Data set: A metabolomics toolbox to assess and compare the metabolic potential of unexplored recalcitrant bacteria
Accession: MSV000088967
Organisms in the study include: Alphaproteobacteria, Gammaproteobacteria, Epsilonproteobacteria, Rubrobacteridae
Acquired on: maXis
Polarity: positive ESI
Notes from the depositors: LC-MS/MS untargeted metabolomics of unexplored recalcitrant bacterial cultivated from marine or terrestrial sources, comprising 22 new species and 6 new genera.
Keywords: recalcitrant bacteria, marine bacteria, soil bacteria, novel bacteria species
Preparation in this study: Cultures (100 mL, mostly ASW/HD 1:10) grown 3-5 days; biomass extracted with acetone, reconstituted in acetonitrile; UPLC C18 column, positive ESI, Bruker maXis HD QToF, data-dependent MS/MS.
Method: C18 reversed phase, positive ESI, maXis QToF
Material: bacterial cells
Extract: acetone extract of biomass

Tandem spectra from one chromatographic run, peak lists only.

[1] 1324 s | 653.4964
90.977	5
226.952	12
321.110	10
619.411	5
651.438	9
651.941	7
653.496	100

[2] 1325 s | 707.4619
90.976	4
226.951	5
707.462	100

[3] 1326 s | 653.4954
90.976	5
123.042	4
226.952	13
263.070	5
321.110	12
651.403	5
651.436	9
651.943	7
653.496	100

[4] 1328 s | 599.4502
90.977	7
158.964	4
226.952	19
597.395	7
597.900	6
599.450	100

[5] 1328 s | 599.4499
90.977	8
158.964	5
226.952	20
597.397	7
597.898	6
599.450	100

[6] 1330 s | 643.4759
90.976	4
226.953	6
640.918	18
641.423	25
641.927	21
643.476	100

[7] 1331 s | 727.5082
226.952	4
727.508	100

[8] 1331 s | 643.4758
90.977	3
226.953	4
371.291	3
610.407	4
640.920	9
641.423	16
641.926	15
643.478	100

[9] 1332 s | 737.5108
90.976	6
226.953	12
362.928	5
735.532	6
737.510	100

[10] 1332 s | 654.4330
226.952	7
652.416	3
654.431	100

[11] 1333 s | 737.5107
90.977	4
158.964	3
226.951	8
311.295	3
735.483	3
735.535	7
737.510	100

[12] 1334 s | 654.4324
226.952	5
654.432	100

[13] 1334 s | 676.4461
90.977	7
226.953	8
265.963	5
676.444	100

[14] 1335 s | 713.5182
226.953	5
713.517	100

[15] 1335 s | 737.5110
90.977	5
158.965	2
226.951	5
309.280	3
311.295	3
362.927	2
735.538	6
737.511	100

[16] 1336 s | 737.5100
90.977	4
158.963	2
226.952	6
309.278	2
311.295	2
735.534	7
737.510	100

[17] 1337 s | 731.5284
226.951	4
256.963	3
309.278	2
311.296	2
698.458	3
698.962	3
728.971	4
729.475	7
729.977	5
731.528	100

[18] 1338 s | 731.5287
90.977	2
226.952	3
256.963	3
309.280	2
311.296	2
698.458	2
698.960	2
728.967	3
729.002	2
729.477	5
729.976	3
731.528	100

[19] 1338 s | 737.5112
90.976	3
226.952	5
309.278	3
311.295	2
430.911	2
735.533	3
737.510	100

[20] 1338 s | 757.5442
90.977	3
226.952	8
757.543	100

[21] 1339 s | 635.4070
90.977	29
158.964	8
226.952	100
227.955	4
294.938	5
362.927	11
633.427	16
635.408	52

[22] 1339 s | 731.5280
90.977	1
226.952	3
256.963	2
698.457	1
728.971	2
729.476	3
729.975	2
731.528	100

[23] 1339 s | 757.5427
90.977	4
226.952	5
757.544	100

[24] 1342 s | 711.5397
226.951	11
708.971	9
709.477	5
711.538	100

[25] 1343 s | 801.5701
90.977	5
226.952	9
256.963	3
801.569	100

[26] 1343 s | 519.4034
90.977	5
355.286	5
377.268	4
517.372	20
519.403	100

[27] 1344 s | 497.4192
90.977	13
158.965	11
226.952	34
227.954	1
294.940	1
497.419	100

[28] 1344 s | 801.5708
90.977	5
158.965	2
226.952	8
256.962	3
362.926	2
801.570	100

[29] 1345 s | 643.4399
90.977	4
226.953	5
611.414	8
611.916	4
641.425	9
641.928	7
643.439	100

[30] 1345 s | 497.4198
90.977	14
158.964	13
226.952	37
227.956	1
497.419	100

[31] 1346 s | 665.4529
90.977	5
226.953	8
256.963	6
362.929	3
632.919	3
633.425	6
633.928	4
662.930	3
663.439	12
663.466	10
663.938	8
665.453	100

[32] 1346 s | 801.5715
90.977	8
120.987	5
226.952	18
256.964	6
362.927	5
801.570	100

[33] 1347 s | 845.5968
90.976	5
226.953	6
643.431	4
775.554	3
845.597	100

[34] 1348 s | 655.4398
90.977	4
226.952	4
653.425	6
653.925	7
655.439	100

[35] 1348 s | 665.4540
90.976	7
120.988	5
226.952	13
256.962	6
632.419	4
633.427	9
663.440	14
663.463	19
663.939	10
665.453	100

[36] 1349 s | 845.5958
90.976	2
226.952	4
233.077	3
643.431	4
845.597	100

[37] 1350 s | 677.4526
90.977	4
226.952	7
675.437	9
675.934	6
677.452	100

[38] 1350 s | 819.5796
90.977	1
226.952	2
507.275	1
817.582	1
819.580	100

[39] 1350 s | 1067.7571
90.977	2
226.950	2
771.521	2
785.500	2
843.544	2
1065.739	7
1067.757	100

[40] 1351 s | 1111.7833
90.977	11
158.963	6
226.952	10
430.913	5
498.901	2
566.891	2
815.549	4
829.527	4
887.574	3
1109.768	6
1111.784	100
